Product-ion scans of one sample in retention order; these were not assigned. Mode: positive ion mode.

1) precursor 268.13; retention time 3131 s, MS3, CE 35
strong (>30%): 212.0715
weak (<5%): 252.1079

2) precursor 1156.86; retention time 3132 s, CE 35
strong (>30%): 1075.3700 1088.8721 1113.3621 1114.4756
medium (5-30%): 496.3936 618.6470 756.5074 795.6703 898.6808 932.7311

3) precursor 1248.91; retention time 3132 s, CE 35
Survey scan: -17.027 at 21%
strong (>30%): 363.0419
medium (5-30%): 717.5985

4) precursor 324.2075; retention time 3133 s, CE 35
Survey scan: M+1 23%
strong (>30%): 268.2509
weak (<5%): 212.1915

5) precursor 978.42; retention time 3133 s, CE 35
strong (>30%): 358.6529 719.4340 826.2455 846.6503 868.9994 912.9603 949.4598
medium (5-30%): 789.8489 820.5754 942.4836

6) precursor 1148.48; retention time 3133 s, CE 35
strong (>30%): 754.2775 855.2360 960.5938 1119.7063 1123.1481 1130.2719 1132.2903 1137.0415
medium (5-30%): 811.4388 1097.5825

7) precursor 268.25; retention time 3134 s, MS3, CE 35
strong (>30%): 212.0256
medium (5-30%): 252.1814

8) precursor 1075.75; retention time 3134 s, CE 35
strong (>30%): 739.9873 1001.1786 1024.4910 1033.3129
medium (5-30%): 465.4317 629.2571 719.3549 727.5308 956.5598 1067.6677

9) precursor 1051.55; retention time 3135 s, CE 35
strong (>30%): 590.6654 720.0374 993.8945 1002.2739 1034.8010
medium (5-30%): 299.2535 379.3387 1021.9397

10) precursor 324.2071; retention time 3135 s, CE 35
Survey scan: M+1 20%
strong (>30%): 268.1592
weak (<5%): 212.0805

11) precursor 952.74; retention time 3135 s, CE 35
strong (>30%): 827.2803 904.0118 905.3386
medium (5-30%): 839.0626 858.7795 899.5023 907.8881 943.2830

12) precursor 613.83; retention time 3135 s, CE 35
strong (>30%): 458.4689 594.6795 595.6843
medium (5-30%): 491.1866 521.0266 547.7099 551.0518 576.3103 579.3063

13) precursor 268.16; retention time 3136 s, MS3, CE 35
strong (>30%): 212.1095
medium (5-30%): 252.0457

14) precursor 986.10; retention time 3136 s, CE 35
strong (>30%): 856.0364 916.2029 962.2734 963.3418 965.4800 969.6816
medium (5-30%): 844.8597 848.7345 935.2086 941.6923

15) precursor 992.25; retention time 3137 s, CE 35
strong (>30%): 492.4547 846.1758 922.8011 935.2948 951.2744 952.0719 955.8210 960.2195 967.8134 974.6079

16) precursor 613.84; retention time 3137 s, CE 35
strong (>30%): 484.1983 494.9774 524.4714 554.6622 595.2039
medium (5-30%): 192.9445 393.0983 457.0132 596.2687

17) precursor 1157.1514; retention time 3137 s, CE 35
strong (>30%): 673.4070 725.0399 779.6385 794.8383 997.6409 1088.6875 1095.7751 1123.1238 1134.3320
medium (5-30%): 588.5760

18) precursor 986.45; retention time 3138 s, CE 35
strong (>30%): 881.8966 903.3617 942.4955 965.5729 966.7167 969.8916
medium (5-30%): 589.8457 919.4506 956.5397 972.3060

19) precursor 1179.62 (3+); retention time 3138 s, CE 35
strong (>30%): 1916.0316 1930.6169 1957.7543 1975.4343 1988.1071 1989.5092 1990.8253 1995.3607 1999.7678
medium (5-30%): 1993.4094

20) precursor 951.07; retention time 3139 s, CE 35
strong (>30%): 809.2488 842.2715 859.4359 868.8865 882.8852 907.0389 918.2059 929.3692 930.4141 936.0613

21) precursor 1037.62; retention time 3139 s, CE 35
strong (>30%): 622.5021 894.0879 940.6113 967.2321 1019.7556
medium (5-30%): 739.2270 849.9293 1008.3110 1008.9729

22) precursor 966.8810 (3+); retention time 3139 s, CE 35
strong (>30%): 653.3804 843.5826 1122.9636 1213.7440 1943.0026 1966.3214 1979.8156 1986.0861 1993.0121
medium (5-30%): 1890.0188

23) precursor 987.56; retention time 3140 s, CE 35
strong (>30%): 623.1302 655.1237 771.7478 802.9462 885.2235 905.6844 969.9121
medium (5-30%): 778.5526 799.3287 972.1550

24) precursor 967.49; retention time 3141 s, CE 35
strong (>30%): 653.3754 654.3007 842.9259 843.5591 872.1917 941.4729
medium (5-30%): 631.5894 793.7563 925.4709 933.8173

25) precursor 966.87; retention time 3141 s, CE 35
strong (>30%): 653.3808 842.8715 906.1732 908.2471
medium (5-30%): 645.9364 759.5450 808.9210 927.9330 929.4171 933.6293

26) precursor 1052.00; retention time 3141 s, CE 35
strong (>30%): 990.0112 1009.5680 1014.2985 1032.6310 1035.4086
medium (5-30%): 795.0461 1031.4707

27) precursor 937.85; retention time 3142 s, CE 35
strong (>30%): 742.5471 898.4982 907.2269
medium (5-30%): 441.4905 540.4879 663.2609 724.5761 774.1545 859.2047 870.5101

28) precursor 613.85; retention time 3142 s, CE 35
strong (>30%): 210.8992 514.3366 516.1151 590.8341 595.0787 595.6994 596.5700 599.3264
medium (5-30%): 429.6976 488.0660

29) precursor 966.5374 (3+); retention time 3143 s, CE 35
strong (>30%): 653.5183 1860.9767 1908.0443 1929.6395 1940.0502 1966.5349 1968.6501 1980.6483 1988.7269 1995.1082

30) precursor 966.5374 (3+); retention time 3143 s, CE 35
strong (>30%): 1049.9061 1931.2758 1942.2260 1948.9592 1954.2491 1961.4259 1974.1476 1975.5012 1981.8820 1989.6267

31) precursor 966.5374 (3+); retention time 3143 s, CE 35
strong (>30%): 1896.0160 1971.8533 1981.1790
medium (5-30%): 653.3557 1213.6073 1897.2631 1940.5448 1963.5248 1994.5935 1998.3258

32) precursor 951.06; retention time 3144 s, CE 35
strong (>30%): 788.5550 806.9160 843.8326 847.8857 852.0186 881.9949 929.4785
medium (5-30%): 583.6887 691.4127 933.0244

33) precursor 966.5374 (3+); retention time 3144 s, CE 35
strong (>30%): 653.2767 843.3040 1032.5559 1123.3823 1213.6707 1214.7031 1977.1101 1981.4579 1988.0248 1995.9930

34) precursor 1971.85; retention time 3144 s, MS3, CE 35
strong (>30%): 1969.9390
medium (5-30%): 1871.9580 1884.5449 1954.6013 1957.5625 1958.2500 1964.6147 1966.8696 1968.1233 1971.8762

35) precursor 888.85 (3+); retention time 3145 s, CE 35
strong (>30%): 849.4975 1897.5070 1929.3826 1935.5758 1954.2952 1981.6171 1991.2458 1994.8654 1997.9293
medium (5-30%): 1993.7953

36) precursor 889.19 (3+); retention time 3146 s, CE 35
strong (>30%): 849.6426 1112.3300 1217.7740 1950.2756 1990.4641
medium (5-30%): 1217.1691 1953.8912 1959.5848 1975.5500 1989.1248

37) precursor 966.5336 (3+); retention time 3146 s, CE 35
strong (>30%): 842.9058 1873.1409 1970.0242 1992.1818 1998.3801
medium (5-30%): 1032.6884 1213.7046 1914.0680 1985.4662 1988.7390

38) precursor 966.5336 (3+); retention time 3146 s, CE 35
strong (>30%): 1863.8060 1892.0648 1973.0559 1989.4163 1996.4192
medium (5-30%): 1923.1722 1943.0011 1951.9115 1970.5383 1974.6467

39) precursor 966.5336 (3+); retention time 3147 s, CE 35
strong (>30%): 653.4211 843.0766 908.7538 1032.5516 1123.0095 1213.6492 1965.2484 1978.3781 1998.6707
medium (5-30%): 1985.5924

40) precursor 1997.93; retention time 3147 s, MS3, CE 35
strong (>30%): 1902.5642 1908.5320 1943.6426 1945.9268 1957.9141 1971.4490 1978.3806 1982.7791 1985.5925 1991.6370

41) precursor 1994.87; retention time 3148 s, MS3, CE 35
strong (>30%): 1909.8562 1931.5479 1947.5564 1957.5039 1963.8813 1965.2512 1966.6094 1976.1294 1983.2424 1992.7793

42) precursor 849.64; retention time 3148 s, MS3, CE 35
strong (>30%): 617.1714 692.5098 700.7908 774.1109 782.4991 785.5781 826.1412
medium (5-30%): 757.0697 783.4494 800.5986

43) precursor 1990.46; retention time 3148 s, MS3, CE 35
strong (>30%): 1877.2578 1902.6460 1935.8557 1938.3921 1974.5354 1981.5190 1986.2478
medium (5-30%): 1935.0159 1973.3030 1977.0027

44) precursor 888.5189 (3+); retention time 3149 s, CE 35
strong (>30%): 849.5806 1217.4082 1977.0243 1985.4523 1987.6799 1991.1892 1999.8339
medium (5-30%): 1942.6471 1955.7200 1978.7142

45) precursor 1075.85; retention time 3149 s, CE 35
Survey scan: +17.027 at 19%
strong (>30%): 437.3824 741.8386 776.1360 917.3286
medium (5-30%): 441.7428 837.5818

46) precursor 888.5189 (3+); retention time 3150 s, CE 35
strong (>30%): 1977.9045 1981.9584 1994.3397
medium (5-30%): 849.4464 1852.7084 1946.4310 1958.6471 1962.8645 1992.8688 1995.0782

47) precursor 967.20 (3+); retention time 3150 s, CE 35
strong (>30%): 653.4045 843.1807 1032.6503 1123.1396 1213.5999 1837.9437 1949.5813 1954.1971 1973.4462 1997.8617

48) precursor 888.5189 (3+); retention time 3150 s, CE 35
strong (>30%): 849.6054 1217.4691 1969.4012
medium (5-30%): 812.0981 961.7690 1112.1533 1112.7686 1981.1053 1996.1951 1999.2971

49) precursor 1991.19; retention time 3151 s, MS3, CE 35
strong (>30%): 1881.9600 1913.4053 1937.0637 1951.5361 1973.5574 1985.9646 1988.9756
medium (5-30%): 1947.2358 1979.3110 1987.9756

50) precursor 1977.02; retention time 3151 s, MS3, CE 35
strong (>30%): 1909.5986 1919.9333 1922.5100 1950.4451 1958.5803
medium (5-30%): 1911.7693 1914.7012 1935.5256 1965.5374 1968.3499

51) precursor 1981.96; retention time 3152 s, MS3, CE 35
strong (>30%): 1913.5217 1917.5427 1934.5500 1953.1682 1973.0132 1975.6992
medium (5-30%): 1926.8015 1944.6448 1954.1970 1974.5542

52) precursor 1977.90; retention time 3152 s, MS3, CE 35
strong (>30%): 1966.8640
medium (5-30%): 1903.5530 1904.4800 1924.8396 1940.3811 1947.3748 1951.1226 1954.2507 1959.4927 1969.4900

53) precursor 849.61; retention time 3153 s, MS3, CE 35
strong (>30%): 432.8925 465.1452 774.2048 783.5538
medium (5-30%): 595.2618 781.9774 787.7822 811.9802

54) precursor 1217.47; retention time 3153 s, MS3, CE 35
strong (>30%): 783.6340 847.3158 878.4966 921.8724 1047.6208 1074.5205 1075.8115 1103.7192
medium (5-30%): 520.2399 939.6064

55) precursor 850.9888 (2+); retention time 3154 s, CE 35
strong (>30%): 735.9095 792.5162 1260.8114 1470.8108
medium (5-30%): 550.0242 633.0201 803.3260 898.5988 1094.7141 1151.8250

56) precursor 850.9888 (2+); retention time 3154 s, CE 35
strong (>30%): 441.3412 792.4977 959.5187 1260.8317 1471.0245
medium (5-30%): 624.0883 632.9769 735.7372 803.3412 833.7662

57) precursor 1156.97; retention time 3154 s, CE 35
strong (>30%): 1133.1206 1135.0217
medium (5-30%): 739.8184 744.0889 930.6490 958.2267 1015.1562 1083.3188 1094.9495 1136.5315

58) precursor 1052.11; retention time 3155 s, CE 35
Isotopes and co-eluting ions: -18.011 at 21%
strong (>30%): 964.9591 1026.7288
medium (5-30%): 834.6584 931.3636

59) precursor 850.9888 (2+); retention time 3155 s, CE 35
strong (>30%): 736.2123 792.7058
medium (5-30%): 633.1075 731.4637 898.6779 959.5928 1260.7555 1261.6654 1470.8658 1471.8635

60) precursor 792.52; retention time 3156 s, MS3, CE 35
strong (>30%): 550.1146 607.5549 721.9301 735.7441 737.3901 778.3248 781.5914
medium (5-30%): 625.7822 679.4818 723.4117

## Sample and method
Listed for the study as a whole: food metagenome, blank sample
Instrument: LTQ-FT (Thermo Fisher Scientific)
Sample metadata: organism: food metagenome; food: Liquid milk
Project: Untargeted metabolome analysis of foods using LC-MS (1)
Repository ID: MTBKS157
